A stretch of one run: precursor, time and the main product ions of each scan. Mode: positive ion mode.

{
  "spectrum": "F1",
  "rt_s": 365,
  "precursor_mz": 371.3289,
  "data": [[95.0871, 243], [105.0713, 238], [109.1038, 206], [113.0641, 190], [136.9334, 259], [147.1169, 222], [149.0933, 196], [149.1274, 233], [162.2087, 185], [180.9492, 233], [187.0206, 291], [207.0656, 233], [261.1991, 185], [268.2631, 999], [269.2562, 285], [270.2704, 196], [281.0460, 211], [294.9167, 206], [297.1048, 217], [306.9557, 233], [313.3526, 248], [318.8587, 233]]
}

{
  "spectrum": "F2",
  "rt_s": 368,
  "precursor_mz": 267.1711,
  "data": [[95.0871, 238], [98.9842, 999], [103.0531, 198], [111.0835, 223], [112.9900, 243], [114.0312, 213], [118.0792, 208], [121.1023, 289], [125.9956, 279], [129.0681, 193], [134.9447, 193], [156.0925, 193], [157.0837, 203], [159.0907, 218], [165.9897, 238], [170.0738, 193], [173.0980, 213], [173.1320, 269], [193.0787, 218], [199.9702, 238], [219.1277, 203], [223.9296, 228]]
}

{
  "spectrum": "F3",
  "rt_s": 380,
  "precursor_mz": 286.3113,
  "data": [[104.1086, 500], [111.0438, 721], [115.0559, 513], [125.8327, 486], [130.0447, 819], [132.9959, 597], [133.0969, 999], [134.9911, 555], [138.9720, 500], [142.0247, 611], [172.9359, 541], [184.1177, 611], [187.1243, 541], [188.1412, 500], [191.0049, 652], [203.0926, 652], [207.1317, 527], [212.1401, 638], [232.9602, 666], [237.0947, 541], [238.9955, 569], [260.9132, 694]]
}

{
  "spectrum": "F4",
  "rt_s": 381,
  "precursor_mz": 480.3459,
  "data": [[104.1078, 999], [119.9488, 146], [125.0105, 170], [149.0959, 153], [184.0714, 285], [230.9535, 139], [232.0498, 139], [235.1343, 146], [236.1670, 190], [265.0932, 146], [269.1104, 156], [275.2044, 163], [279.0844, 146], [323.2348, 160], [329.7657, 190], [335.8548, 150], [349.8845, 170], [390.4762, 160], [418.3417, 163], [423.2737, 163], [433.2163, 153], [450.8662, 170]]
}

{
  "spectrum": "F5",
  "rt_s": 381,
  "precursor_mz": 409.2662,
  "data": [[117.0951, 197], [181.1235, 197], [185.0554, 252], [193.0845, 674], [198.0695, 252], [232.9147, 225], [236.1364, 225], [250.1858, 252], [253.1087, 202], [262.0010, 220], [276.9008, 261], [276.9671, 266], [291.1692, 206], [320.2182, 206], [349.8734, 293], [360.1711, 220], [370.0904, 220], [390.2520, 206], [390.2874, 270], [407.1924, 284], [407.2450, 339], [409.2633, 999]]
}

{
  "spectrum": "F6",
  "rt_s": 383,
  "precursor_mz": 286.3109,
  "data": [[119.0809, 688], [129.0638, 884], [130.0743, 769], [135.0051, 688], [137.0594, 688], [145.1035, 999], [146.1170, 786], [149.0669, 720], [151.1126, 704], [152.9532, 688], [160.0212, 999], [167.0765, 704], [177.0300, 753], [177.0988, 720], [191.9414, 933], [198.9334, 720], [211.1037, 819], [226.9303, 688], [231.1110, 786], [232.9452, 786], [245.9346, 786], [284.2353, 720]]
}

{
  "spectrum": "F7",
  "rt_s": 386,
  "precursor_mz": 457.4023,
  "data": [[98.0639, 519], [99.9870, 421], [116.0690, 999], [123.0396, 519], [137.0778, 627], [158.0794, 421], [184.1114, 490], [189.1606, 529], [193.0483, 558], [222.1372, 441], [239.1706, 441], [255.0850, 470], [259.0932, 421], [265.2549, 480], [298.9843, 470], [305.1693, 460], [333.2006, 431], [343.1964, 421], [347.1864, 441], [362.8802, 539], [380.3169, 715], [398.3253, 460]]
}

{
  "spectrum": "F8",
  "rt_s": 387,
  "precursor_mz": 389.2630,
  "data": [[131.0838, 396], [135.0487, 380], [135.0718, 330], [152.0705, 454], [154.9309, 636], [185.1336, 363], [188.1409, 363], [199.1042, 371], [230.9623, 371], [240.2646, 322], [270.9186, 322], [300.8836, 330], [312.3879, 396], [323.9970, 363], [331.1909, 355], [333.1352, 363], [344.1816, 322], [345.2422, 330], [354.9318, 429], [370.1427, 330], [387.2142, 330], [389.2588, 999]]
}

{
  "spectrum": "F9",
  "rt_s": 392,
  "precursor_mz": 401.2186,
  "data": [[101.9532, 405], [105.0756, 547], [109.0979, 320], [127.1110, 500], [137.1295, 424], [138.1358, 443], [159.0134, 358], [183.0037, 377], [212.9445, 377], [217.0854, 490], [233.0933, 999], [236.2224, 434], [244.2024, 368], [272.1953, 405], [275.1256, 330], [286.1986, 368], [289.1551, 811], [290.1538, 339], [307.1588, 386], [307.9616, 358], [320.2935, 405], [325.1992, 368]]
}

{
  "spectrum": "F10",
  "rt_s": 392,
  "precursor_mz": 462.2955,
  "data": [[123.0422, 166], [133.0604, 158], [143.9790, 146], [146.0401, 197], [193.0821, 154], [207.1406, 158], [229.0161, 182], [229.0944, 166], [234.9119, 209], [236.8683, 205], [237.1134, 178], [252.1348, 158], [286.9466, 190], [289.1490, 158], [340.2953, 170], [349.2376, 146], [406.2750, 174], [419.2572, 999], [420.2549, 225], [421.2581, 150], [428.2272, 146], [446.2932, 209]]
}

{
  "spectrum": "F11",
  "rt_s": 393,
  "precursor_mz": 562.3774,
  "data": [[98.9846, 630], [104.1116, 511], [121.1029, 654], [132.0974, 571], [204.0836, 642], [207.9000, 559], [220.9288, 488], [269.1625, 547], [274.9534, 571], [293.0843, 559], [295.1425, 488], [296.1624, 678], [312.8844, 630], [313.1908, 523], [317.2155, 500], [325.1627, 619], [349.1290, 523], [401.2709, 535], [475.4853, 523], [505.8940, 500], [559.2828, 595], [562.3751, 999]]
}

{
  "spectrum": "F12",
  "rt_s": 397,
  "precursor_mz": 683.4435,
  "data": [[62.0570, 917], [178.0456, 795], [229.1544, 856], [242.2807, 999], [243.2824, 836], [281.1031, 775], [285.1453, 877], [289.1554, 897], [309.1745, 754], [309.8573, 978], [325.1450, 754], [353.0937, 754], [372.1065, 877], [391.2422, 754], [399.9327, 897], [419.8168, 917], [420.1880, 978], [480.0667, 897], [677.2963, 816], [678.5608, 877], [680.4753, 775], [681.4506, 795]]
}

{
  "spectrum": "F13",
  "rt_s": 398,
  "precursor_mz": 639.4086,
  "data": [[132.9889, 151], [237.1006, 159], [242.2863, 155], [255.1137, 190], [260.0072, 221], [263.1263, 163], [293.1012, 170], [293.1590, 155], [298.3550, 163], [319.2356, 197], [323.0699, 151], [335.1865, 166], [343.2003, 205], [362.2816, 147], [391.2943, 151], [404.8751, 147], [405.2676, 151], [445.0693, 155], [447.2176, 190], [510.7940, 170], [546.3575, 174], [639.4062, 999]]
}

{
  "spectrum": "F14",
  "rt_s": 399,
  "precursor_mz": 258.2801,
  "data": [[95.0696, 521], [108.0813, 457], [118.9198, 999], [120.0925, 521], [123.1213, 478], [124.9990, 680], [130.8970, 648], [133.0692, 521], [135.1181, 531], [136.9316, 617], [137.0918, 521], [144.9282, 531], [158.0606, 617], [159.9152, 542], [162.9459, 446], [177.9179, 521], [188.1055, 468], [192.9571, 478], [201.0835, 457], [223.9505, 563], [225.0449, 468], [236.9320, 468]]
}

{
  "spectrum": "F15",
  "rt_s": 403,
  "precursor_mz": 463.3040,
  "data": [[109.1018, 207], [135.1183, 198], [145.0242, 193], [156.0777, 217], [183.0976, 193], [199.0988, 245], [240.0520, 207], [247.0968, 236], [338.1625, 236], [350.1861, 217], [352.2151, 207], [353.1309, 217], [368.9264, 221], [375.2843, 203], [383.1717, 193], [402.1849, 273], [404.1948, 203], [419.2502, 467], [421.2410, 212], [428.8362, 198], [461.1771, 207], [463.3045, 999]]
}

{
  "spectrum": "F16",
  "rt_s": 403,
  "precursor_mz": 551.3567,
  "data": [[98.9826, 75], [104.1086, 78], [222.9946, 80], [239.1247, 80], [248.9274, 67], [286.1408, 64], [286.3193, 68], [286.8955, 65], [305.1871, 70], [307.1129, 72], [311.2254, 64], [323.1775, 65], [327.0281, 64], [352.2039, 75], [407.1894, 73], [411.0985, 64], [419.2173, 67], [446.2839, 76], [473.2485, 70], [510.2502, 72], [549.3513, 100], [551.3521, 999]]
}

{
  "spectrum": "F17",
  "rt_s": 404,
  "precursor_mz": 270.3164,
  "data": [[99.0577, 261], [104.1003, 288], [128.0682, 999], [133.1059, 324], [136.9263, 324], [139.0726, 279], [149.1346, 423], [150.0815, 324], [157.0138, 387], [158.0825, 333], [186.9470, 423], [189.1249, 297], [196.9084, 324], [198.0216, 279], [205.0883, 360], [206.9623, 351], [208.0375, 441], [220.0802, 261], [224.1112, 351], [236.9564, 387], [252.8623, 378], [255.9375, 567]]
}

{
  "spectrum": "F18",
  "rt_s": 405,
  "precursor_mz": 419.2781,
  "data": [[97.0632, 145], [118.9740, 142], [127.0926, 193], [135.0440, 136], [137.0964, 133], [149.0203, 117], [196.9671, 152], [214.0922, 133], [234.0943, 139], [237.1065, 123], [237.8856, 136], [269.0218, 142], [269.0577, 133], [307.1238, 117], [315.1907, 120], [335.2271, 117], [360.2535, 117], [401.2669, 139], [416.2836, 161], [417.2344, 136], [417.3057, 152], [419.2748, 999]]
}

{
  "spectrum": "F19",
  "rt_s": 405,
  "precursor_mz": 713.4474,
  "data": [[101.0599, 361], [265.1089, 319], [270.3160, 276], [301.1355, 269], [311.0103, 312], [370.9164, 283], [406.2575, 312], [419.1881, 283], [444.3847, 376], [473.2781, 333], [503.1260, 418], [506.0858, 283], [530.2368, 290], [532.0486, 283], [536.0042, 298], [537.8674, 269], [543.3511, 269], [576.2837, 269], [592.4009, 283], [632.9002, 298], [675.8608, 283], [713.4401, 999]]
}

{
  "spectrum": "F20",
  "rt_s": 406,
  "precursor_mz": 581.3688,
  "data": [[104.1062, 999], [109.0288, 596], [133.0896, 820], [197.1177, 715], [200.0824, 641], [256.3098, 611], [271.3188, 581], [286.2983, 790], [291.1140, 656], [295.1178, 700], [295.1554, 656], [298.1653, 820], [307.1382, 626], [351.1877, 686], [353.2683, 745], [367.0583, 745], [368.8718, 626], [391.1990, 611], [434.1725, 641], [489.6672, 924], [539.2986, 626], [578.3850, 790]]
}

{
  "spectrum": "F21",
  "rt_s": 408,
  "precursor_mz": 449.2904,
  "data": [[119.0824, 113], [151.1096, 89], [174.0154, 89], [188.0806, 111], [219.1185, 91], [226.0040, 97], [232.1158, 87], [238.0235, 91], [261.1440, 107], [263.1031, 93], [286.3151, 97], [289.0901, 101], [309.1349, 85], [363.1564, 103], [400.1902, 101], [401.2141, 85], [405.1586, 129], [407.2164, 101], [442.2428, 97], [447.3004, 141], [447.3850, 101], [449.2875, 999]]
}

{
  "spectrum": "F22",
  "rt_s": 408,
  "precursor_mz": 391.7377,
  "data": [[85.0496, 517], [104.1052, 999], [115.0663, 419], [134.0373, 437], [149.0239, 446], [164.9973, 393], [195.0636, 401], [219.0684, 411], [219.1332, 411], [250.1843, 535], [259.1344, 428], [270.1697, 437], [277.1750, 446], [292.1847, 437], [300.9107, 464], [337.1682, 401], [339.1409, 411], [341.8624, 446], [349.2732, 419], [350.1553, 411], [389.2125, 553], [389.2467, 562]]
}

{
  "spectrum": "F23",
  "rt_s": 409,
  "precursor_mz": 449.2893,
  "data": [[103.0551, 195], [137.0614, 188], [140.9614, 207], [188.9388, 203], [194.0922, 218], [195.9656, 192], [208.0690, 180], [215.0281, 195], [237.1034, 180], [309.1773, 176], [318.8976, 210], [319.1500, 248], [320.9410, 173], [337.8268, 233], [353.2014, 173], [373.1545, 173], [377.1560, 176], [401.1575, 229], [446.2832, 169], [447.2935, 473], [447.3481, 192], [449.2847, 999]]
}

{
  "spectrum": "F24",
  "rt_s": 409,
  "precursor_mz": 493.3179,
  "data": [[104.1125, 670], [116.1085, 999], [133.0232, 531], [137.0987, 632], [151.0120, 531], [156.1372, 556], [216.1298, 544], [222.9923, 556], [231.1800, 683], [234.0699, 569], [282.1513, 771], [361.0851, 556], [366.1785, 531], [371.1924, 544], [383.1389, 569], [398.8301, 607], [402.1639, 582], [419.1696, 569], [445.2563, 556], [463.2602, 620], [490.8268, 658], [491.3231, 936]]
}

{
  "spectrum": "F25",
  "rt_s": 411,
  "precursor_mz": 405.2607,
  "data": [[121.0652, 338], [194.9642, 298], [205.0716, 411], [219.1368, 362], [223.0878, 346], [232.1256, 346], [237.1161, 362], [250.0560, 411], [262.9555, 306], [265.1353, 338], [266.1409, 322], [267.1192, 379], [277.1394, 346], [278.1712, 306], [279.9363, 346], [293.1287, 330], [305.2033, 419], [309.0204, 314], [330.8727, 354], [358.9219, 346], [403.2631, 330], [405.2622, 999]]
}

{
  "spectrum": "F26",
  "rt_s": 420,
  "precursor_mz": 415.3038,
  "data": [[133.0853, 546], [135.1089, 546], [163.1073, 488], [165.0909, 558], [167.0376, 593], [201.0412, 465], [204.8832, 674], [242.9003, 639], [266.2217, 581], [271.1480, 674], [282.2183, 593], [293.1402, 593], [305.1312, 488], [306.1820, 488], [308.1599, 476], [313.3667, 476], [317.2153, 476], [343.1854, 604], [347.1271, 500], [352.8912, 651], [368.2344, 534], [415.3038, 999]]
}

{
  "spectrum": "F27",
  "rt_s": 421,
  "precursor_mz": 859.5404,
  "data": [[134.0883, 518], [193.0788, 614], [216.9265, 493], [265.1479, 445], [270.3097, 554], [283.1084, 518], [297.2146, 481], [309.1355, 445], [322.1689, 470], [334.2587, 530], [348.2851, 397], [363.1845, 505], [453.9772, 541], [543.3051, 505], [576.9913, 602], [661.0413, 686], [683.6553, 626], [693.8094, 457], [720.6330, 433], [751.6932, 518], [847.3217, 481], [859.5389, 999]]
}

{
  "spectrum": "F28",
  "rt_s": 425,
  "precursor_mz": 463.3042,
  "data": [[112.0505, 69], [171.0718, 69], [178.1222, 65], [185.1201, 69], [193.0814, 73], [199.0901, 62], [215.0858, 114], [237.1126, 65], [243.1255, 80], [291.9638, 65], [335.1338, 65], [341.2190, 62], [341.9179, 81], [349.1754, 68], [361.3990, 64], [366.1555, 76], [383.1424, 65], [384.1651, 73], [401.1666, 114], [402.1519, 68], [460.2791, 71], [463.3022, 999]]
}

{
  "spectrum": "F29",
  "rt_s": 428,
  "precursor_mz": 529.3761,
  "data": [[148.0768, 571], [170.0115, 545], [183.0571, 739], [217.0409, 688], [233.1849, 584], [249.1062, 675], [271.3153, 584], [286.3040, 597], [287.1448, 545], [291.2233, 999], [292.2329, 545], [299.9764, 623], [301.1430, 571], [305.0930, 597], [321.1731, 571], [330.1487, 571], [412.8960, 558], [415.2288, 584], [417.8489, 675], [419.1721, 714], [465.2419, 597], [502.7828, 571]]
}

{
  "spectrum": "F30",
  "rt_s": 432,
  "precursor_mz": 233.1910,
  "data": [[107.0451, 288], [113.9632, 288], [119.0501, 379], [123.0816, 439], [131.0891, 454], [131.9101, 356], [133.0658, 295], [134.0676, 288], [135.0488, 280], [143.0797, 303], [145.0960, 288], [146.0782, 288], [147.1121, 303], [161.0953, 999], [165.0142, 386], [165.0398, 310], [175.0202, 325], [184.1223, 333], [194.0286, 333], [211.0600, 340], [217.1597, 394], [218.1590, 530]]
}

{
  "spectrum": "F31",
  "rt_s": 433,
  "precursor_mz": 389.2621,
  "data": [[120.9950, 580], [129.0229, 494], [149.0220, 999], [150.0280, 430], [161.0801, 408], [177.0800, 408], [193.0814, 623], [198.1282, 472], [242.9220, 430], [252.9818, 398], [253.1148, 430], [255.2122, 516], [274.0530, 505], [276.1559, 440], [277.1689, 408], [312.1277, 419], [323.1307, 462], [328.1590, 387], [345.3347, 419], [353.2204, 408], [365.2538, 483], [371.1774, 419]]
}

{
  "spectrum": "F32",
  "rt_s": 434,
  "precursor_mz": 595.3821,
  "data": [[99.0439, 310], [103.0127, 274], [135.0047, 302], [217.8449, 373], [253.1084, 289], [260.0134, 331], [279.9292, 331], [297.1253, 260], [311.2596, 302], [321.1622, 528], [329.1294, 289], [331.2261, 633], [344.0560, 289], [349.1715, 373], [350.1739, 366], [375.2645, 324], [404.1222, 274], [420.1708, 352], [486.8005, 289], [530.8420, 352], [549.2407, 331], [595.3826, 999]]
}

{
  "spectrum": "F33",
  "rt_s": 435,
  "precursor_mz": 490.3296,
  "data": [[139.0774, 178], [165.0879, 156], [172.0939, 174], [175.0332, 164], [189.1304, 178], [193.0814, 181], [214.0923, 181], [220.9238, 188], [250.9156, 153], [324.1044, 160], [350.8675, 171], [365.1534, 284], [366.1519, 178], [372.3592, 174], [393.2611, 167], [421.1791, 174], [426.4073, 345], [428.9510, 160], [445.2916, 228], [447.2852, 999], [448.2827, 224], [488.3336, 181]]
}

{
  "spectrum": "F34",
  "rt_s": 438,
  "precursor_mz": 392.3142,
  "data": [[98.9787, 393], [124.0795, 440], [145.0170, 354], [149.0248, 322], [149.1323, 330], [150.0257, 322], [152.1516, 370], [159.0306, 346], [187.1541, 385], [188.9993, 338], [189.1307, 354], [212.8479, 409], [213.1239, 385], [259.9271, 393], [262.1739, 378], [265.1968, 354], [276.1891, 999], [320.1860, 378], [389.2554, 378], [389.2886, 330], [390.2305, 393], [390.2965, 747]]
}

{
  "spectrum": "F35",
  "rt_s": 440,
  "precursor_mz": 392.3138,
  "data": [[91.0590, 340], [104.1065, 348], [119.0849, 333], [149.0254, 340], [150.0939, 466], [158.9327, 326], [171.1137, 340], [171.1528, 340], [179.0427, 333], [192.1452, 392], [195.1447, 363], [221.1122, 525], [247.1718, 363], [262.1741, 999], [263.1834, 422], [293.1455, 326], [308.0832, 333], [319.2393, 407], [333.1354, 459], [335.1984, 437], [390.2518, 555], [390.2912, 466]]
}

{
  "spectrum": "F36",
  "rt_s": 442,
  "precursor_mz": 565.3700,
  "data": [[104.1105, 477], [117.0907, 387], [128.9528, 441], [137.0545, 432], [168.0810, 486], [211.0339, 396], [219.0983, 387], [295.1150, 387], [305.1694, 468], [307.2278, 405], [337.2017, 495], [349.1637, 414], [350.1819, 405], [366.8760, 387], [405.8567, 486], [425.4586, 432], [436.2785, 522], [464.2378, 495], [471.4097, 396], [482.2488, 414], [563.3756, 684], [565.3759, 999]]
}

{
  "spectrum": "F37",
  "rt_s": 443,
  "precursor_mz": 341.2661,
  "data": [[69.9271, 455], [104.1083, 522], [107.0861, 455], [110.9764, 489], [116.0795, 710], [119.0837, 466], [141.0677, 466], [165.0932, 577], [172.0284, 522], [174.1389, 466], [179.1063, 533], [181.0802, 522], [184.1004, 722], [205.0055, 478], [207.0968, 833], [211.1030, 522], [213.8766, 478], [250.0239, 589], [282.9674, 633], [309.2191, 500], [324.3644, 999], [328.9955, 566]]
}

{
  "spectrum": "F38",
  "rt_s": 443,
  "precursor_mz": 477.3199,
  "data": [[133.1012, 630], [138.1797, 799], [145.1078, 815], [151.0485, 676], [168.1556, 676], [207.8938, 661], [214.1328, 830], [223.0575, 630], [239.1334, 646], [251.1276, 999], [266.7250, 846], [281.1390, 676], [292.9099, 646], [293.1927, 723], [331.1217, 646], [390.3140, 630], [409.1668, 692], [470.0963, 707], [473.3037, 676], [474.3001, 630], [475.3414, 661], [475.4148, 676]]
}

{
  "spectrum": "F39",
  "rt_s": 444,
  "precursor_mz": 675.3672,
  "data": [[115.0739, 155], [175.0305, 168], [222.1816, 148], [244.9611, 161], [253.0608, 151], [270.9873, 158], [293.1384, 168], [320.2283, 161], [322.1330, 158], [348.2886, 249], [349.1211, 165], [349.1765, 999], [350.1787, 383], [365.1699, 161], [366.1632, 175], [375.2451, 161], [376.3177, 239], [379.2229, 161], [381.1867, 172], [390.3143, 155], [391.2979, 161], [672.9456, 148]]
}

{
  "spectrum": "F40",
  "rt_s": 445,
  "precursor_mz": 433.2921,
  "data": [[112.0505, 270], [124.0483, 221], [203.1064, 221], [215.1769, 211], [219.0598, 227], [225.1012, 243], [251.0858, 259], [261.1475, 211], [271.1216, 238], [284.2715, 243], [312.0326, 211], [320.2247, 227], [325.0797, 232], [330.8576, 302], [348.1066, 227], [348.2180, 243], [349.1769, 302], [352.1324, 248], [371.2730, 346], [387.1906, 232], [404.3022, 254], [433.2907, 999]]
}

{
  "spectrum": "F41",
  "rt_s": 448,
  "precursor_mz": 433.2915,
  "data": [[123.0417, 387], [123.0763, 450], [138.9858, 459], [142.0600, 405], [158.9600, 414], [181.0829, 468], [193.0786, 441], [221.1496, 378], [263.1583, 369], [268.9825, 414], [279.1470, 504], [303.1939, 486], [321.1299, 477], [324.1150, 405], [333.1785, 396], [361.1833, 387], [376.2520, 396], [378.0454, 396], [381.1593, 486], [405.1665, 477], [431.2704, 378], [433.2975, 999]]
}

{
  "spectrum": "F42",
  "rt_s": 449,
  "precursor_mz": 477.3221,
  "data": [[99.0796, 309], [133.0830, 261], [140.9922, 402], [160.1267, 315], [165.0525, 315], [197.0845, 275], [199.0397, 342], [209.1558, 349], [229.0365, 355], [261.1412, 309], [266.1373, 275], [308.1109, 268], [318.2192, 282], [337.3223, 268], [359.3589, 322], [413.2558, 295], [415.1962, 282], [439.2809, 288], [443.3911, 309], [475.2922, 342], [475.3405, 664], [477.3162, 999]]
}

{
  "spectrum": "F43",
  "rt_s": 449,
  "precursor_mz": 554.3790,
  "data": [[141.0939, 351], [166.0897, 278], [169.1225, 298], [179.1065, 337], [211.1553, 271], [212.0702, 304], [215.1420, 291], [262.1875, 351], [267.1481, 271], [271.1152, 337], [279.1572, 496], [283.0916, 364], [291.2183, 271], [329.1692, 291], [344.1521, 271], [353.1903, 298], [353.7254, 311], [399.1960, 331], [416.5031, 364], [469.4799, 271], [551.3655, 999], [554.3723, 635]]
}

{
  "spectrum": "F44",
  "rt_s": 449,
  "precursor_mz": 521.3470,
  "data": [[119.0783, 328], [131.0428, 373], [173.1085, 358], [226.9509, 358], [231.1710, 373], [238.1160, 380], [245.2354, 343], [263.0907, 336], [289.1685, 388], [293.1044, 373], [304.1549, 350], [316.0394, 395], [334.9650, 395], [372.2018, 336], [379.1611, 343], [405.2153, 410], [441.1016, 336], [464.2462, 336], [473.2991, 365], [519.2913, 410], [519.3607, 500], [521.3527, 999]]
}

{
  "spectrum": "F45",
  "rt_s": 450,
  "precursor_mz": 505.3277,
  "data": [[104.1046, 315], [111.0816, 307], [120.9865, 315], [145.1035, 307], [164.0877, 307], [239.9319, 338], [263.1299, 315], [277.1807, 401], [278.1013, 362], [284.1514, 362], [312.2021, 448], [320.1721, 378], [332.1847, 315], [371.0208, 346], [389.2700, 362], [418.3012, 385], [422.2182, 417], [433.1902, 669], [445.3261, 315], [485.3141, 315], [503.3617, 496], [505.3294, 999]]
}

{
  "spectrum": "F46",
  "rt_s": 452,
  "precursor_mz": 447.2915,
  "data": [[121.1045, 355], [139.0775, 275], [139.1127, 275], [176.9344, 302], [177.0932, 349], [191.1064, 288], [193.0345, 268], [240.1166, 329], [256.1797, 315], [330.1414, 282], [332.2604, 295], [350.9013, 309], [357.2154, 288], [360.1783, 335], [368.6815, 335], [385.3133, 282], [389.2889, 349], [419.1803, 315], [429.2893, 315], [445.2834, 583], [445.3354, 295], [447.2883, 999]]
}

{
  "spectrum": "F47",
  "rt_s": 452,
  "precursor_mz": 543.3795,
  "data": [[117.0886, 477], [133.0991, 403], [153.0563, 403], [157.1012, 422], [186.1153, 513], [229.0727, 422], [233.1605, 422], [270.1821, 403], [279.1473, 412], [279.1739, 477], [291.2164, 999], [299.1602, 403], [305.0999, 394], [371.2272, 367], [385.2508, 422], [451.4998, 467], [480.4934, 431], [481.2616, 367], [483.1497, 412], [506.4623, 394], [513.7401, 376], [541.5344, 431]]
}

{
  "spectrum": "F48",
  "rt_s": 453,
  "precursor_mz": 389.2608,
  "data": [[123.9043, 357], [136.0590, 317], [164.1026, 325], [175.1043, 404], [189.0948, 380], [191.1283, 309], [197.0733, 357], [219.0863, 436], [223.0591, 317], [246.0401, 301], [253.0228, 301], [262.1824, 349], [264.1279, 317], [268.9010, 396], [276.1987, 999], [289.2090, 301], [293.2338, 357], [331.2560, 404], [333.2079, 349], [351.1844, 325], [360.2422, 325], [386.2942, 500]]
}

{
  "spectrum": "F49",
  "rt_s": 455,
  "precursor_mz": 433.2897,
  "data": [[119.0567, 452], [121.0631, 594], [124.9635, 358], [157.1014, 452], [207.0658, 519], [214.9468, 434], [217.0177, 405], [217.1203, 358], [223.1622, 386], [225.1587, 377], [237.1100, 415], [276.2025, 396], [291.1556, 377], [303.1843, 368], [312.9902, 443], [333.1551, 368], [359.2199, 386], [362.9604, 415], [408.2706, 368], [417.2921, 386], [431.2551, 971], [433.2926, 999]]
}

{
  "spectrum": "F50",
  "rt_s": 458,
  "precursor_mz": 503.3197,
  "data": [[111.0437, 537], [134.1067, 444], [165.0500, 472], [249.1093, 426], [255.1199, 407], [262.1843, 398], [291.1824, 426], [295.1423, 398], [305.2424, 398], [307.2242, 453], [318.2086, 472], [341.1752, 472], [347.1716, 426], [368.8377, 398], [424.8963, 453], [428.7080, 555], [448.3208, 407], [485.2737, 444], [492.2701, 453], [501.3222, 694], [501.3709, 426], [503.3124, 999]]
}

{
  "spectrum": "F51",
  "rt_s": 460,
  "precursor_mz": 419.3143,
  "data": [[135.0811, 509], [140.1450, 415], [153.0193, 481], [177.1673, 471], [197.0398, 481], [237.1120, 434], [276.9865, 424], [279.1837, 528], [284.8759, 471], [290.1440, 415], [291.1262, 509], [303.1803, 405], [306.2446, 481], [306.8579, 471], [307.2241, 443], [331.2487, 405], [333.2060, 424], [374.2704, 481], [392.3145, 481], [417.2192, 999], [417.3077, 669], [419.3185, 556]]
}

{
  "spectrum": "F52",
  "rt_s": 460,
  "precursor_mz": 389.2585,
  "data": [[110.9744, 383], [127.1128, 411], [141.0749, 336], [147.0854, 588], [149.0276, 588], [155.0151, 346], [204.1118, 327], [215.0526, 383], [247.1340, 336], [249.1060, 327], [252.0234, 420], [257.0947, 374], [260.9353, 336], [262.1789, 999], [276.1906, 336], [310.2106, 411], [315.2296, 383], [328.3247, 355], [336.1498, 439], [341.1861, 383], [359.1815, 476], [365.1814, 458]]
}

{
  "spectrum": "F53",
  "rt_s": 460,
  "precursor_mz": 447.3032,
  "data": [[78.8723, 433], [149.1006, 674], [161.0523, 602], [207.0998, 421], [221.1106, 433], [249.1532, 482], [276.1557, 470], [277.0329, 506], [297.2591, 493], [320.2355, 482], [322.8658, 590], [335.0523, 686], [335.2046, 638], [337.1943, 554], [348.2478, 506], [361.2970, 698], [387.2445, 554], [388.3076, 482], [407.1567, 482], [420.1831, 445], [445.2701, 975], [445.3274, 999]]
}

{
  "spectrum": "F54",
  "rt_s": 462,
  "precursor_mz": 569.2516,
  "data": [[112.0844, 126], [125.1327, 138], [153.1304, 123], [175.1283, 141], [206.1561, 147], [226.9510, 220], [277.1346, 132], [285.0545, 123], [287.1519, 135], [295.1017, 147], [313.1874, 123], [341.1864, 126], [374.2595, 135], [380.2864, 138], [381.1486, 123], [439.2983, 147], [443.1948, 132], [454.9070, 175], [456.7640, 135], [558.7842, 138], [567.3315, 232], [569.2503, 999]]
}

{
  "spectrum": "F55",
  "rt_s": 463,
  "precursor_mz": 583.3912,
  "data": [[99.0578, 460], [139.0728, 420], [141.0538, 470], [175.1324, 509], [212.1573, 420], [215.1304, 729], [235.1341, 509], [261.1671, 480], [264.1314, 440], [267.1612, 460], [270.1495, 460], [303.1320, 430], [311.2634, 450], [335.2931, 440], [374.3004, 460], [386.6507, 460], [390.9519, 450], [493.4236, 480], [517.5774, 440], [571.0976, 490], [581.3456, 440], [583.3916, 999]]
}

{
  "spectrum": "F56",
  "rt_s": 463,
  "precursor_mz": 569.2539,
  "data": [[125.0613, 532], [137.0942, 434], [226.9600, 434], [240.9161, 489], [261.1028, 445], [269.1363, 423], [293.2580, 478], [299.1979, 478], [301.1151, 489], [314.3365, 445], [319.2001, 717], [321.1303, 510], [335.1692, 423], [345.1610, 597], [354.1900, 456], [361.3049, 489], [371.9179, 554], [399.1764, 445], [431.2464, 478], [566.3754, 434], [567.3510, 434], [569.2479, 999]]
}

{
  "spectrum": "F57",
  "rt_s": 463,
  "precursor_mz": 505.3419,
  "data": [[165.0513, 626], [167.8077, 820], [197.0818, 701], [207.1000, 641], [211.0947, 999], [225.1077, 745], [228.9734, 686], [253.1751, 626], [285.2122, 641], [295.2006, 641], [305.1800, 835], [331.2237, 686], [347.6875, 835], [389.2576, 686], [411.8694, 656], [414.3249, 805], [415.1924, 671], [425.2412, 865], [445.2751, 879], [502.2563, 671], [503.3322, 731], [503.3716, 731]]
}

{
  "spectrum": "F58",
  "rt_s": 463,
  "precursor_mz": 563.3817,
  "data": [[119.0803, 381], [125.0970, 297], [149.0229, 404], [207.1745, 343], [210.0838, 313], [267.1190, 374], [283.1153, 305], [292.8661, 374], [305.1835, 351], [334.0951, 305], [361.2746, 397], [399.1843, 343], [440.4709, 366], [477.2749, 313], [499.0233, 313], [503.2995, 320], [535.3552, 343], [545.3764, 351], [545.4276, 320], [561.2707, 397], [561.3616, 465], [563.3804, 999]]
}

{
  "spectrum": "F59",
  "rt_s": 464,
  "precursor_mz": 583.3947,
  "data": [[115.0728, 369], [123.9729, 336], [125.1369, 581], [141.0887, 369], [181.1231, 369], [186.1178, 565], [193.1311, 434], [195.0999, 369], [248.1644, 344], [249.1781, 434], [278.1403, 401], [279.1190, 426], [287.3232, 434], [311.1366, 344], [331.2232, 352], [392.3142, 336], [469.2553, 442], [516.7665, 336], [527.4492, 360], [545.4268, 377], [562.3361, 360], [583.3882, 999]]
}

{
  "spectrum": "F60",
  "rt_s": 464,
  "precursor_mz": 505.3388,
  "data": [[111.0519, 328], [119.0847, 366], [121.0650, 404], [123.0404, 374], [137.0544, 351], [179.1410, 343], [193.1505, 320], [205.1138, 343], [237.1187, 359], [249.1035, 374], [262.1815, 397], [269.1065, 404], [319.2249, 336], [322.8764, 343], [335.2174, 389], [345.1753, 343], [375.3183, 320], [396.1237, 328], [405.3031, 336], [417.3358, 320], [503.2248, 351], [505.3413, 999]]
}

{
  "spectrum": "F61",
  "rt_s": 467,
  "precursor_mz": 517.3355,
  "data": [[123.0443, 763], [123.0796, 611], [135.0466, 666], [165.1730, 624], [178.0855, 611], [192.9408, 638], [193.0846, 652], [234.9117, 666], [279.1278, 736], [290.1988, 722], [333.2811, 777], [335.3044, 666], [338.2886, 708], [347.8735, 638], [363.2336, 624], [381.3352, 708], [401.2593, 722], [415.2780, 611], [499.3796, 874], [503.3147, 722], [515.3469, 763], [517.3356, 999]]
}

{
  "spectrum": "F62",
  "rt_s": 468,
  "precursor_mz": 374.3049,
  "data": [[85.9977, 711], [139.0070, 605], [153.0907, 605], [153.8600, 817], [157.0189, 560], [158.0155, 802], [160.1191, 560], [179.0533, 575], [181.0134, 650], [209.1327, 802], [213.0888, 590], [219.0952, 605], [231.1226, 650], [239.0629, 999], [247.0965, 666], [277.1820, 590], [303.1907, 742], [305.2040, 650], [310.2317, 968], [317.1762, 575], [335.1849, 742], [351.1211, 575]]
}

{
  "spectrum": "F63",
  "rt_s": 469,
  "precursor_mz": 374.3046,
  "data": [[95.0889, 877], [128.1222, 719], [135.0115, 807], [137.0613, 824], [140.0035, 701], [150.1277, 719], [165.0318, 666], [166.1305, 789], [186.1068, 649], [193.0840, 684], [205.1365, 912], [208.0028, 736], [211.1665, 789], [231.9248, 807], [237.1277, 807], [250.0238, 999], [251.0855, 666], [258.9038, 666], [258.9903, 614], [268.0006, 649], [300.1758, 754], [307.3703, 912]]
}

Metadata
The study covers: Acropora, Porites
Mass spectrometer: maXis
Study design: Coral holobionts on remote reef islands were sampled along transects across the interface with competing algae or other corals. Samples A to E run from coral, through the interaction zone, into the competitor. The study tests how self versus non-self interactions change the coral metabolome.
Method: maXis qTOF positive mode
Study: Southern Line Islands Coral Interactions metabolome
